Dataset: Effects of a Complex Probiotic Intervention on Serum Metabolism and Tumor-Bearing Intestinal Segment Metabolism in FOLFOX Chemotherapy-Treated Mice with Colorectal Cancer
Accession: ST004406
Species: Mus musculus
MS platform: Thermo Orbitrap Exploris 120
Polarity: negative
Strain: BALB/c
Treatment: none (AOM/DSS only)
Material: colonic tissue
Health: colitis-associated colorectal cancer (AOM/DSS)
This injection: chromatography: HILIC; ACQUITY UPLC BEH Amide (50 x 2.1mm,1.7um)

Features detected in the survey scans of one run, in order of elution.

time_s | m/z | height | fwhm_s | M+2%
221 | 336.049 | 8.9e4 | 4 | -
221 | 164.011 | 8.6e4 | 7 | -
221 | 422.079 | 8.4e4 | 3 | -
221 | 414.977 | 7.9e4 | 4 | -
221 | 473.237 | 7.0e4 | 3 | -
221 | 638.108 | 6.8e4 | 3 | -
221 | 118.050 | 9.6e5 | 5 | -
221 | 595.199 | 8.7e5 | 3 | -
221 | 657.199 | 8.2e5 | 3 | -
221 | 830.319 | 6.1e5 | 2 | -
221 | 74.024 | 6.1e5 | 18 | -
221 | 414.092 | 5.1e5 | 4 | -
221 | 576.192 | 4.7e5 | 3 | -
221 | 402.163 | 4.5e5 | 3 | -
221 | 318.095 | 4.0e5 | 3 | -
221 | 739.201 | 4.0e5 | 3 | -
221 | 420.100 | 3.9e5 | 4 | -
221 | 400.097 | 3.6e5 | 4 | -
221 | 597.178 | 3.5e5 | 3 | -
221 | 737.223 | 3.3e5 | 3 | -
221 | 197.021 | 3.3e5 | 4 | -
221 | 677.202 | 3.2e5 | 3 | -
221 | 575.196 | 3.1e5 | 3 | -
221 | 513.196 | 2.9e5 | 3 | -
221 | 154.062 | 2.7e5 | 5 | -
221 | 458.126 | 2.7e5 | 4 | -
221 | 256.095 | 2.6e5 | 3 | -
221 | 317.001 | 2.6e5 | 4 | -
221 | 279.024 | 2.5e5 | 4 | -
221 | 401.092 | 2.4e5 | 4 | -
221 | 195.050 | 2.3e5 | 7 | -
221 | 457.134 | 2.3e5 | 5 | -
221 | 361.136 | 2.2e5 | 3 | -
221 | 192.988 | 1.9e5 | 4 | -
221 | 693.175 | 1.9e5 | 3 | -
221 | 474.104 | 1.8e5 | 4 | -
221 | 671.194 | 1.8e5 | 3 | -
221 | 113.035 | 1.7e5 | 5 | -
221 | 267.024 | 1.7e5 | 4 | -
221 | 439.123 | 1.6e5 | 3 | -
221 | 152.995 | 1.6e5 | 5 | -
221 | 659.264 | 1.6e5 | 3 | -
221 | 659.175 | 1.6e5 | 3 | -
221 | 255.983 | 1.4e5 | 4 | -
221 | 753.196 | 1.1e5 | 3 | -
221 | 556.106 | 1.0e5 | 4 | -
221 | 755.174 | 1.0e5 | 3 | -
221 | 256.980 | 9.1e4 | 4 | -
221 | 292.071 | 8.7e4 | 3 | -
221 | 349.027 | 8.4e4 | 4 | -
221 | 283.255 | 7.9e4 | 84 | -
221 | 714.235 | 7.8e4 | 3 | -
221 | 219.003 | 7.2e4 | 3 | -
221 | 142.998 | 7.1e4 | 8 | -
221 | 114.936 | 7.0e4 | 49 | -
222 | 559.201 | 8.9e5 | 3 | -
222 | 211.996 | 8.6e5 | 2 | -
222 | 338.097 | 3.4e5 | 4 | -
222 | 123.902 | 3.0e5 | 148 | -
222 | 396.081 | 3.0e5 | 3 | -
222 | 388.147 | 2.6e5 | 4 | -
222 | 354.071 | 2.5e5 | 5 | -
222 | 563.173 | 2.5e5 | 3 | -
222 | 623.194 | 2.4e5 | 3 | -
222 | 541.191 | 2.2e5 | 3 | -
222 | 272.085 | 2.1e5 | 5 | -
222 | 611.173 | 2.0e5 | 3 | -
222 | 231.059 | 1.7e5 | 3 | -
222 | 257.042 | 1.4e5 | 3 | -
222 | 258.070 | 1.2e5 | 4 | -
222 | 673.171 | 1.1e5 | 3 | -
222 | 187.108 | 1.0e5 | 3 | -
222 | 695.154 | 7.7e4 | 3 | -
222 | 437.289 | 7.2e4 | 42 | -
222 | 116.035 | 7.0e4 | 39 | -
223 | 284.089 | 3.7e5 | 3 | -
223 | 436.074 | 2.1e5 | 5 | -
223 | 384.102 | 2.0e5 | 4 | -
223 | 114.019 | 1.6e5 | 5 | -
223 | 299.016 | 1.6e5 | 5 | -
223 | 220.982 | 1.4e5 | 3 | -
223 | 130.050 | 1.4e5 | 4 | -
223 | 234.998 | 1.3e5 | 4 | -
223 | 431.142 | 1.2e5 | 5 | -
223 | 138.980 | 9.2e4 | 4 | -
223 | 299.096 | 9.0e4 | 7 | -
223 | 520.056 | 8.6e4 | 4 | -
223 | 518.077 | 8.5e4 | 4 | -
223 | 470.150 | 7.6e4 | 4 | -
223 | 622.132 | 7.5e4 | 4 | -
223 | 287.064 | 7.2e4 | 3 | -
223 | 224.068 | 6.7e4 | 3 | -
223 | 216.023 | 3.8e5 | 9 | -
223 | 305.074 | 2.4e5 | 3 | -
223 | 301.032 | 2.0e5 | 12 | -
223 | 448.095 | 1.4e5 | 3 | -
223 | 209.045 | 1.3e5 | 18 | -
223 | 388.074 | 9.9e4 | 3 | -
223 | 366.092 | 8.5e4 | 3 | -
224 | 471.150 | 7.4e5 | 3 | -
